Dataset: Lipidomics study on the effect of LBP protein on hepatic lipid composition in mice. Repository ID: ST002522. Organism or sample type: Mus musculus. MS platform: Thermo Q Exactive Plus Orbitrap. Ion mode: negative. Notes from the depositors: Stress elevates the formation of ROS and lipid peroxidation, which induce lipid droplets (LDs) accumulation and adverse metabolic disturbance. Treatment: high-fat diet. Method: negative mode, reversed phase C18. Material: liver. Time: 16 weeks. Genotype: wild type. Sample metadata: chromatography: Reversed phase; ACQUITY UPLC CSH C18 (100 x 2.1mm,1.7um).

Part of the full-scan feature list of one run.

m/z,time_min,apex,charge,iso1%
652.2234,1.68,1.1e5,-,-
784.2623,1.68,9.8e4,-,-
238.9167,1.68,9.2e4,-,-
529.3092,1.68,6.2e4,-,-
299.2205,1.68,5.8e4,-,-
324.9217,1.68,5.8e4,-,-
584.2366,1.71,1.8e5,-,-
694.2842,1.71,1.8e5,-,-
762.2712,1.71,1.0e5,-,-
639.2720,1.71,9.7e4,-,-
222.0476,1.71,8.3e4,-,-
704.2357,1.71,8.1e4,-,-
768.2885,1.71,8.0e4,-,-
558.2332,1.71,7.3e4,-,-
559.3008,1.71,6.9e4,-,-
275.1481,1.71,6.9e4,-,-
717.2777,1.71,6.8e4,-,-
241.1789,1.71,6.4e4,-,-
625.2882,1.71,6.1e4,-,-
303.2307,1.71,5.5e4,-,-
229.0130,1.71,5.2e4,-,-
700.3017,1.73,2.2e5,1,39
636.2495,1.73,1.9e5,-,-
554.2984,1.73,1.7e5,-,-
528.2694,1.73,1.5e5,-,-
643.3363,1.73,1.2e5,-,-
622.2839,1.73,8.5e4,-,-
457.3140,1.73,8.3e4,-,-
229.9504,1.73,8.0e4,-,-
215.9857,1.73,7.9e4,-,-
616.2889,1.73,7.8e4,-,-
204.9915,1.73,7.3e4,-,-
1019.6051,1.73,6.3e4,-,-
606.2986,1.73,6.0e4,-,-
223.0183,1.73,5.5e4,-,-
214.9922,1.73,5.5e4,-,-
228.9746,1.73,5.4e4,-,-
628.2223,1.73,4.7e4,-,-
431.2249,1.73,4.7e4,-,-
301.5439,1.75,1.4e5,-,-
